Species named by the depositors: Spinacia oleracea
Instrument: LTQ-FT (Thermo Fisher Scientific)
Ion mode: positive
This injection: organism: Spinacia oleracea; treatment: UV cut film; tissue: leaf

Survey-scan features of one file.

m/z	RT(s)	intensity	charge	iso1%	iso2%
810.416	132	2.4e5	2	83	-
148.060	373	3.7e4	-	-	-
490.177	381	3.3e4	1	24	-
162.557	383	6.1e4	-	-	-
384.150	383	3.7e4	-	-	-
325.113	384	1.6e6	1	9	2
162.556	384	6.3e4	-	-	-
381.080	384	4.7e4	-	-	-
723.197	384	4.2e4	1	21	-
649.220	384	3.8e4	-	-	-
162.557	386	4.0e4	2	12	-
417.161	390	2.5e5	1	12	-
455.116	390	1.3e5	-	-	-
691.066	392	1.9e5	-	-	-
614.288	392	1.9e5	-	-	-
552.860	392	1.6e5	-	-	-
789.786	392	1.6e5	-	-	-
502.602	392	1.3e5	-	-	-
921.410	392	1.2e5	-	-	-
460.719	392	1.1e5	-	-	-
394.903	392	1.1e5	-	-	-
425.280	392	1.1e5	-	-	-
368.574	392	6.9e4	-	-	-
833.313	392	5.3e4	-	-	-
345.540	392	4.4e4	-	-	-
223.511	392	3.9e4	-	-	-
325.214	392	3.4e4	-	-	-
235.165	393	8.9e5	1	11	-
552.851	393	1.0e5	-	-	-
1105.677	393	8.6e4	-	-	-
502.592	393	8.1e4	-	-	-
649.399	393	7.4e4	-	-	-
425.272	393	6.9e4	-	-	-
368.577	393	3.7e4	-	-	-
469.324	395	2.6e6	1	18	-
352.244	395	2.4e6	1	16	-
586.403	395	1.8e6	1	24	-
703.482	395	8.0e5	1	38	-
820.561	395	3.6e5	-	-	-
937.641	395	2.0e5	-	-	-
614.277	395	1.3e5	-	-	-
691.049	395	9.3e4	-	-	-
234.662	395	7.4e4	2	50	-
460.710	395	6.3e4	-	-	-
394.895	395	6.2e4	-	-	-
552.839	395	6.1e4	-	-	-
425.264	395	5.1e4	-	-	-
614.255	395	3.5e4	-	-	-
235.166	397	8.5e5	1	12	-
691.093	397	1.4e5	-	-	-
614.305	397	1.3e5	-	-	-
552.874	397	1.1e5	-	-	-
507.280	397	9.7e4	-	-	-
789.815	397	9.5e4	-	-	-
921.441	397	8.3e4	-	-	-
460.730	397	8.2e4	-	-	-
502.615	397	8.2e4	-	-	-
394.912	397	8.1e4	-	-	-
425.290	397	7.9e4	-	-	-
624.359	397	4.4e4	-	-	-
810.415	404	6.7e4	2	88	-
614.315	406	3.7e4	-	-	-
427.095	407	2.4e5	1	14	8
233.150	407	4.9e4	-	-	-
255.107	407	3.4e4	-	-	-
293.063	409	8.8e4	-	-	-
635.180	409	6.0e4	-	-	-
769.212	409	4.4e4	-	-	-
552.866	409	4.3e4	-	-	-
789.800	409	4.2e4	-	-	-
1105.713	409	4.0e4	-	-	-
1382.126	409	3.6e4	-	-	-
465.051	409	3.5e4	-	-	-
400.182	409	3.3e4	-	-	-
370.171	410	4.0e5	1	16	-
231.134	410	2.7e5	-	-	-
691.076	410	4.7e4	-	-	-
614.295	410	4.4e4	-	-	-
691.053	410	4.1e4	-	-	-
921.432	410	4.0e4	-	-	-
458.187	412	8.1e5	1	17	1
800.304	412	2.3e5	1	31	-
1142.422	412	1.0e5	1	39	-
691.086	412	7.2e4	-	-	-
614.304	412	6.7e4	-	-	-
789.818	412	6.0e4	-	-	-
552.875	412	5.3e4	-	-	-
394.912	412	4.5e4	-	-	-
502.614	412	4.2e4	-	-	-
460.732	412	4.0e4	-	-	-
368.587	412	3.3e4	-	-	-
1027.358	416	8.1e4	1	37	-
649.219	417	1.1e5	1	26	-
325.113	419	4.5e5	1	12	2
381.080	419	1.2e5	1	12	8
487.166	419	5.5e4	1	25	-
1369.475	421	5.4e4	1	58	17
360.150	423	6.6e4	1	15	-
723.197	425	1.0e5	1	32	8
702.268	425	6.8e4	1	23	-
